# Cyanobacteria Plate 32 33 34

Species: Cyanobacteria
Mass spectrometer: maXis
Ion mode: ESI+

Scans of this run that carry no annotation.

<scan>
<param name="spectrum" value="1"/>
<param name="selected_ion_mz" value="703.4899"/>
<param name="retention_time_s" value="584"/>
<mz>160.0795 216.1422 217.1447 218.1393 493.3108 700.4781 701.4360 701.5218 703.4999</mz>
<height>7 100 21 5 8 5 4 5 11</height>
</scan>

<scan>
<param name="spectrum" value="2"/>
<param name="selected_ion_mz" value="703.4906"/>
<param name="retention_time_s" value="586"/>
<mz>107.0850 216.1411 217.1422 218.1411 489.3538 588.4318 686.4569 701.4286 701.5153 703.4871</mz>
<height>7 100 22 8 5 5 5 5 13 11</height>
</scan>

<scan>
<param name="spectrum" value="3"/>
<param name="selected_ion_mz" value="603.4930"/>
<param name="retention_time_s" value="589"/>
<mz>459.2132 460.2233 461.2316 473.2338 492.2516 547.2686 548.2737 575.2618 579.3055 603.4954</mz>
<height>5 7 8 6 7 100 9 6 6 20</height>
</scan>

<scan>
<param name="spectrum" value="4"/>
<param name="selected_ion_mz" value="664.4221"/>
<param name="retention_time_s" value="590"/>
<mz>211.1014 216.1413 217.1445 218.1385 449.2872 450.2893 451.2981 475.3034 476.3064 664.4219</mz>
<height>2 15 10 8 41 11 2 28 8 100</height>
</scan>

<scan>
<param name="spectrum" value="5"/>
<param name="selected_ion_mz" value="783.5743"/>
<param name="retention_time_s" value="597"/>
<mz>301.1418 393.2979 394.3002 395.3038 413.2663 414.2692</mz>
<height>4 100 27 5 44 15</height>
</scan>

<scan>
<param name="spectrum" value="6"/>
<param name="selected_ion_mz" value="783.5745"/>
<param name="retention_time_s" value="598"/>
<mz>301.1404 393.2971 394.3002 413.2666 414.2697</mz>
<height>8 100 19 41 11</height>
</scan>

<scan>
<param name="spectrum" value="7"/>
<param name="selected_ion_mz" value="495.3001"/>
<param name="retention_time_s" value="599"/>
<mz>413.2666 414.2667 415.2693 475.3301 493.3721 495.2989</mz>
<height>5 14 3 3 3 100</height>
</scan>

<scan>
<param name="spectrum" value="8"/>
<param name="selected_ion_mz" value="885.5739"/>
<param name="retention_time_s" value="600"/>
<mz>413.2651 414.2693 415.2636 451.3758 495.2997 496.3052 497.3082 882.5687</mz>
<height>27 5 5 10 100 19 5 4</height>
</scan>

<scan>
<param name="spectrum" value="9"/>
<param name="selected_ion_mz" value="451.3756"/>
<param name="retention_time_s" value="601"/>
<mz>413.2657 414.2651 449.3618 451.3752</mz>
<height>73 17 9 100</height>
</scan>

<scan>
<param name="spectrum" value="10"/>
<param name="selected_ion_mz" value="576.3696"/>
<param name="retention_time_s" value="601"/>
<mz>189.1287 216.1433 217.1435 361.2341 362.2366 387.2495 388.2489 496.3071 573.4166 576.3702</mz>
<height>5 11 6 31 13 20 5 6 8 100</height>
</scan>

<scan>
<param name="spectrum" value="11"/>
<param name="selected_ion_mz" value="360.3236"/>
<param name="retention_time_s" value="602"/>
<mz>359.2120 360.2375 360.3242</mz>
<height>4 15 100</height>
</scan>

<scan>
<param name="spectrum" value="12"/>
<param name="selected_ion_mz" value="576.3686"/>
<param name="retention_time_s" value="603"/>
<mz>128.1029 217.1438 240.0815 249.1554 361.2338 362.2394 387.2491 388.2577 573.4144 576.3652</mz>
<height>8 7 12 6 27 15 19 5 9 100</height>
</scan>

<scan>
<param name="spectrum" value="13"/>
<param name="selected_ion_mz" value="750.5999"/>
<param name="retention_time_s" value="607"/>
<mz>171.0059 189.0159 301.1404 360.3191 413.2665 414.2698 415.2708 415.3596</mz>
<height>3 4 11 8 100 26 7 4</height>
</scan>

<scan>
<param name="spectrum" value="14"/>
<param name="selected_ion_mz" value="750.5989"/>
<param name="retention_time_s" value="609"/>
<mz>301.1421 360.3213 363.1951 365.1339 412.1798 413.2665 414.2696 415.2696 747.4653 747.5129</mz>
<height>13 7 6 4 5 100 18 6 6 4</height>
</scan>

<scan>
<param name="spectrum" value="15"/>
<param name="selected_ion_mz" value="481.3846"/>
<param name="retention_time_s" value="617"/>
<mz>254.0987 268.1228 337.1051</mz>
<height>100 80 75</height>
</scan>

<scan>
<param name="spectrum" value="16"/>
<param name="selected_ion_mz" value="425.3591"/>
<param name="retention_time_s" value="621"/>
<mz>107.0883 131.0878 137.1331 159.1143 163.1466 187.1438 193.1946 359.2146 397.2239 425.3612</mz>
<height>54 59 43 50 37 39 59 51 46 100</height>
</scan>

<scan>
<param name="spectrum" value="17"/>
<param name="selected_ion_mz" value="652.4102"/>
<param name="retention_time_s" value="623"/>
<mz>338.2086 339.2082 374.1831 649.4602 652.4103</mz>
<height>21 7 12 8 100</height>
</scan>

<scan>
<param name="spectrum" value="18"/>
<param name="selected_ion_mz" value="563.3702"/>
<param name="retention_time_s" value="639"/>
<mz>145.0987 173.0919 177.1279 263.1553 275.1959 289.2144 310.3088 337.1023 561.4488 563.3708</mz>
<height>13 14 9 6 12 8 5 6 8 100</height>
</scan>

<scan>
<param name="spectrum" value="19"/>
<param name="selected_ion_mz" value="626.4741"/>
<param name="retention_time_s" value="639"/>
<mz>191.0941 254.0937 369.1637 596.4667 597.4675 623.5084 624.4443 624.5435 626.4754</mz>
<height>8 5 10 12 7 5 5 7 100</height>
</scan>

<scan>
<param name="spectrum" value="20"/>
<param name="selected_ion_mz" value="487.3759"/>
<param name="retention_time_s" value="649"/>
<mz>97.0783 172.0957 231.1357 254.0997 279.2307 485.3476 487.3731</mz>
<height>5 11 29 24 13 7 100</height>
</scan>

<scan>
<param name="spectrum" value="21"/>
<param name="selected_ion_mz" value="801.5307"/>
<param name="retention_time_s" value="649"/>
<mz>337.1048 797.4983 799.4735 801.5308</mz>
<height>7 7 6 100</height>
</scan>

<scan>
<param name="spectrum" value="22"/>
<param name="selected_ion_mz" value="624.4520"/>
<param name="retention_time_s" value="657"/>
<mz>219.1693 227.2057 395.2362 621.4337 622.0303 622.4305 624.4507</mz>
<height>12 16 34 25 30 16 100</height>
</scan>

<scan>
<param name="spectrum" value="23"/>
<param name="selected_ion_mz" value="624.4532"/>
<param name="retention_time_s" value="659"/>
<mz>229.1920 395.2398 396.2457 621.4332 621.4897 622.0363 622.4374 624.4500</mz>
<height>10 34 14 11 8 32 8 100</height>
</scan>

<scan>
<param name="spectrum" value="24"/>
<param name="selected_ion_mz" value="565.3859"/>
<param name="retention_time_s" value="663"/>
<mz>337.1090 337.1758 338.0833 338.1825 339.1758 563.4098</mz>
<height>4 100 4 34 5 8</height>
</scan>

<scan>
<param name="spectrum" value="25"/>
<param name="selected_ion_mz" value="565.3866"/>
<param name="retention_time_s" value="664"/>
<mz>337.0996 337.1760 338.1819 562.4794 563.4010 563.4633 565.3889</mz>
<height>7 100 25 9 9 5 18</height>
</scan>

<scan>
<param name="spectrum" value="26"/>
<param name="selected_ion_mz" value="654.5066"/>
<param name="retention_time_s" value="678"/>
<mz>223.0822 403.2453 404.2524 624.5028 625.5018 626.5023 651.4426 651.5227 654.5081</mz>
<height>4 10 3 7 10 3 4 4 100</height>
</scan>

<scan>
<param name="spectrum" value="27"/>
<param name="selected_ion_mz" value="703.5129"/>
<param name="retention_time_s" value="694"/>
<mz>701.3907 701.4734 701.5564 703.5121</mz>
<height>3 5 4 100</height>
</scan>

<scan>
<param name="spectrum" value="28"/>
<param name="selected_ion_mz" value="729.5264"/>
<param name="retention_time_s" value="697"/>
<mz>282.2472 685.4373 685.5445 686.4396 687.4376 688.4532 725.5770 727.5325 729.5268</mz>
<height>5 85 6 63 23 5 4 5 100</height>
</scan>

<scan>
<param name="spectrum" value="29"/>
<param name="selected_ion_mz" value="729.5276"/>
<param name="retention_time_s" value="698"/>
<mz>281.2478 282.2504 685.4352 685.5620 686.4393 687.4451 688.4536 726.6031 727.5521 729.5276</mz>
<height>4 6 58 2 38 11 4 3 3 100</height>
</scan>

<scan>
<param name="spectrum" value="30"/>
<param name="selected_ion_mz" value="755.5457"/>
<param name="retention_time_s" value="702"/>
<mz>753.5545 755.5424</mz>
<height>8 100</height>
</scan>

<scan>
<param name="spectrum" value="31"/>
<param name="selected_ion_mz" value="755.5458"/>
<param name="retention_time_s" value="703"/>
<mz>209.1869 269.2471 307.2584 309.2728 751.5869 752.5976 753.5305 755.5439</mz>
<height>2 4 6 2 3 4 3 100</height>
</scan>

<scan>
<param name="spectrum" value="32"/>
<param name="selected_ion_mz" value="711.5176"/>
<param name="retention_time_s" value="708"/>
<mz>311.2946 495.2593 709.5339 711.5182</mz>
<height>3 3 3 100</height>
</scan>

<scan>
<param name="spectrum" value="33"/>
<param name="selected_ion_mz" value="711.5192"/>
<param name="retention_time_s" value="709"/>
<mz>255.2372 257.1164 269.2495 663.4590 708.4980 711.5181</mz>
<height>3 3 3 4 3 100</height>
</scan>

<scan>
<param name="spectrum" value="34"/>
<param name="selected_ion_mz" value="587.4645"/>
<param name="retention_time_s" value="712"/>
<mz>335.1785 357.2430 358.2509 375.2593 376.2614 585.4484 585.4962 587.4656</mz>
<height>5 5 4 9 6 9 8 100</height>
</scan>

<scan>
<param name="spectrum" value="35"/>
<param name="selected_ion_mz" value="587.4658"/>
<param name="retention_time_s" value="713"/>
<mz>165.0561 317.1700 335.1829 336.1908 375.2542 376.2646 446.3335 571.4442 585.4457 587.4668</mz>
<height>3 2 5 2 2 1 1 2 2 100</height>
</scan>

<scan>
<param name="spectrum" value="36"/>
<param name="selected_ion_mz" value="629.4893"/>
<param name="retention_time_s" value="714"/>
<mz>147.1147 153.0558 161.1304 189.0925 203.1414 207.1031 221.1148 315.1968 316.1978 317.1953</mz>
<height>6 7 12 6 6 7 10 100 36 10</height>
</scan>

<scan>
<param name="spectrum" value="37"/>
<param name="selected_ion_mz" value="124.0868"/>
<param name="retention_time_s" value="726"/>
<mz>122.0787 124.0866</mz>
<height>5 100</height>
</scan>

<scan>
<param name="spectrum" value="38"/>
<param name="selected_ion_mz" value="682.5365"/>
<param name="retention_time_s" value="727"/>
<mz>403.2478 426.2951 495.2662 650.5034 652.5223 653.5305 663.4483 679.4703 680.5626 682.5368</mz>
<height>4 5 6 4 6 7 5 5 5 100</height>
</scan>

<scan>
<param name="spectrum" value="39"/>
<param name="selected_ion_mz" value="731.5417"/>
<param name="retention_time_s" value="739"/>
<mz>729.4158 731.5419</mz>
<height>2 100</height>
</scan>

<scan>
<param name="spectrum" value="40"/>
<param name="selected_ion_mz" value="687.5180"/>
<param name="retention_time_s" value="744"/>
<mz>124.0886 284.2628 684.5508 685.5681 687.5178</mz>
<height>4 5 10 12 100</height>
</scan>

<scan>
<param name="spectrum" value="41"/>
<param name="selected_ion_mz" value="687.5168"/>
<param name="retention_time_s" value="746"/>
<mz>283.2640 684.5581 685.4376 685.5497 687.5164</mz>
<height>3 5 4 5 100</height>
</scan>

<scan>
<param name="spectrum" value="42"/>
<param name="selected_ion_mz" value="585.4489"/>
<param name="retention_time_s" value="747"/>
<mz>282.3080 585.4480</mz>
<height>4 100</height>
</scan>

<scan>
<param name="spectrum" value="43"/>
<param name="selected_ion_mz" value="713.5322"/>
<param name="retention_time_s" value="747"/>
<mz>710.5818 711.4360 713.5324</mz>
<height>4 7 100</height>
</scan>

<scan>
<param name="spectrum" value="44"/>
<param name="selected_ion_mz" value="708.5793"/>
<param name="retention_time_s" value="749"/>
<mz>121.0628 135.1185 163.1475 233.1953 234.1904 309.2799 310.2855 708.5751</mz>
<height>4 6 5 11 4 100 15 52</height>
</scan>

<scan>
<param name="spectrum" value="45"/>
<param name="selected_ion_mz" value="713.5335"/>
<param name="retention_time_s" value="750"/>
<mz>209.1851 309.2771 310.2838 311.2847 709.5729 710.5787 711.4434 711.5473 713.5335</mz>
<height>1 1 2 1 1 1 1 1 100</height>
</scan>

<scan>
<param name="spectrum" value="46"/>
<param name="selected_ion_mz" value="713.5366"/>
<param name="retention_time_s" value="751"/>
<mz>309.2816 310.2838 311.2860 322.2202 363.2821 710.4608 710.5798 713.5368</mz>
<height>2 1 1 1 1 1 1 100</height>
</scan>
